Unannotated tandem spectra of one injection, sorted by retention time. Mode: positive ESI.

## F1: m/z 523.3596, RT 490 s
283.261	154
284.267	20
354.080	22
523.361	999

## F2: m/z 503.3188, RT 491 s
283.262	175
284.267	38
307.263	31
501.369	73
503.318	999

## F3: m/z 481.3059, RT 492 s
283.261	124
284.266	29
479.335	123
481.305	999

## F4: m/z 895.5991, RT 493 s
283.263	12
284.266	11
895.599	999

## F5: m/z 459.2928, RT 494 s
200.200	233
283.265	398
457.353	144
459.289	999

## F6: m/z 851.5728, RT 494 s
283.261	10
284.265	8
851.572	999

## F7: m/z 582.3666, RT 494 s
309.278	74
310.278	21
455.982	9
475.995	11
558.022	11
579.353	10
582.366	999

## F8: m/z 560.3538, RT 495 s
89.058	5
121.100	5
133.083	10
307.266	8
309.280	95
310.280	30
560.353	999

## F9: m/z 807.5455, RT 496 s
283.263	10
284.270	7
807.545	999

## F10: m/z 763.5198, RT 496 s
283.263	6
763.519	999

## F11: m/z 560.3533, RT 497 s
80.947	50
221.050	41
309.277	108
560.352	999

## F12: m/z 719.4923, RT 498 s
283.262	6
284.266	7
719.492	999

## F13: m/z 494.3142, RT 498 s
83.086	9
89.058	10
133.086	15
135.117	6
177.109	5
309.277	123
310.280	29
311.281	6
492.318	6
494.312	999

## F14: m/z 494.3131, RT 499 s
97.099	12
309.280	120
310.280	15
494.313	999

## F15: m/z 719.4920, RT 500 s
283.266	13
716.956	32
719.493	999

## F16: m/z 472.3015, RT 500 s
135.116	38
218.094	40
309.277	232
310.277	50
469.291	77
472.298	999

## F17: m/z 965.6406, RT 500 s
309.276	18
310.285	24
877.591	21
878.587	18
921.615	20
965.639	999

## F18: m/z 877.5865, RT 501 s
309.279	11
310.282	8
877.587	999

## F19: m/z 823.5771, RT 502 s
89.059	11
133.086	30
177.111	15
309.278	390
310.281	23
353.301	14
811.578	16
823.576	999

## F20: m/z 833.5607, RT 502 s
309.278	10
310.281	7
833.561	999

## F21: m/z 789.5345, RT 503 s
309.278	11
310.282	6
789.534	999

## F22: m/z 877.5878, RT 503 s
310.290	29
789.550	32
790.536	20
875.579	21
877.588	999

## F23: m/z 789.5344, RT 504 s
309.278	9
310.280	9
789.534	999

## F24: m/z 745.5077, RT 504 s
309.280	6
310.281	6
745.508	999

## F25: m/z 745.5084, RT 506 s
745.508	999

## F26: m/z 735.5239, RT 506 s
89.057	7
309.278	66
379.319	8
735.523	999

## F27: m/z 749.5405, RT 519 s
80.950	53
354.083	38
749.540	999

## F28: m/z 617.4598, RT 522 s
331.954	54
393.968	107
413.974	89
415.973	79
455.986	124
475.995	104
477.988	203
540.005	568
558.015	179
617.460	999

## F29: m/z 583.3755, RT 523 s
80.945	51
311.300	92
312.291	48
558.016	143
581.280	59
583.373	999

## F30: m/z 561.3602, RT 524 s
184.887	58
311.293	84
559.131	102
559.427	53
559.519	54
561.361	999

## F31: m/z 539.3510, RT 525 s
256.267	49
283.270	25
284.292	29
302.302	20
311.293	109
312.294	40
355.068	19
539.346	999

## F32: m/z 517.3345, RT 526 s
184.886	37
311.293	84
515.362	28
517.333	999

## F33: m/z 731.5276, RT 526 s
184.885	41
309.272	36
728.507	83
729.435	47
731.529	999

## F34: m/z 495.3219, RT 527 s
132.990	60
140.067	67
311.299	90
354.074	91
495.321	999

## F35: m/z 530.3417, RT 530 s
133.083	34
184.887	52
337.314	56
530.341	999

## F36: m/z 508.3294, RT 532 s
88.075	109
133.085	182
184.887	139
256.266	258
283.262	332
508.332	999

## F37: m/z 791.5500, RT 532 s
311.291	12
312.300	6
789.534	53
791.551	999

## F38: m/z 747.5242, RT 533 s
312.298	9
747.524	999

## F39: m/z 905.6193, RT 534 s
338.313	10
903.579	10
905.619	999

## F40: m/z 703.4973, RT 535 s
184.885	7
703.498	999

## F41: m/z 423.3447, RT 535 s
185.889	56
423.343	999

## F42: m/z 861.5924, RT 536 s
337.311	13
338.312	8
342.779	7
861.593	999

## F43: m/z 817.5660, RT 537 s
283.116	7
284.817	7
338.312	9
817.566	999

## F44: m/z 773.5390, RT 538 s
633.152	7
773.540	999

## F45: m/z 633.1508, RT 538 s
223.062	58
225.057	41
281.050	35
283.051	27
285.009	26
299.076	26
355.070	42
356.073	49
357.068	85
633.150	999

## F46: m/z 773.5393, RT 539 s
634.151	18
773.540	999

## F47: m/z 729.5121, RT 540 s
132.991	15
140.066	27
685.434	30
686.431	24
729.514	999

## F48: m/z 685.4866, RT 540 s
184.892	14
284.818	14
353.279	9
685.486	999

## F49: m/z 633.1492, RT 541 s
223.062	51
301.059	52
337.305	67
357.074	90
371.094	59
631.477	82
633.149	999

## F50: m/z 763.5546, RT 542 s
284.813	7
760.605	8
763.556	999

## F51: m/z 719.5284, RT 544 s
184.888	6
719.530	999

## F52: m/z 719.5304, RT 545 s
719.529	999

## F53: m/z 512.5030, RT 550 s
88.077	45
228.231	71
256.263	999
257.266	277
274.274	62
283.264	980
284.267	164
285.264	40
311.297	70
512.504	964

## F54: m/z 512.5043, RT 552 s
102.089	39
228.232	81
256.262	999
257.267	186
274.273	78
275.275	26
283.262	975
284.266	235
311.293	38
512.503	993

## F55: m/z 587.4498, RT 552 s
184.890	79
558.014	122
587.448	999

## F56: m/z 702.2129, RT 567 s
223.063	443
281.050	243
285.011	196
299.060	199
341.018	273
355.068	999
356.070	323
357.064	214
359.027	357
371.103	274

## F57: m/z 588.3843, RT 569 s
184.888	52
227.199	121
284.812	48
475.992	27
558.014	89
586.044	60
588.385	999

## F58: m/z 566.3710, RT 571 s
184.887	26
227.200	69
228.200	26
282.279	25
284.297	42
310.308	36
311.292	108
312.325	28
327.336	28
566.371	999

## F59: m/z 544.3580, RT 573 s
158.959	23
184.889	28
227.201	59
257.268	25
285.293	42
541.534	54
544.356	999

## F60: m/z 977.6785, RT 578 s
227.201	48
228.202	30
284.809	21
546.645	11
977.678	999

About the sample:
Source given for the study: Marine Sediment
MS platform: impact
Study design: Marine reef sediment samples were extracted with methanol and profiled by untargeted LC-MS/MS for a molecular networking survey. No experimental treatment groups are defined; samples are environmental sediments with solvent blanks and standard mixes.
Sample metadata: method: C18 RP-UHPLC, positive mode, Bruker maXis Impact; material: marine reef sediment; extract: 50% methanol
Project: SEED Sediment Samples Dec 2018
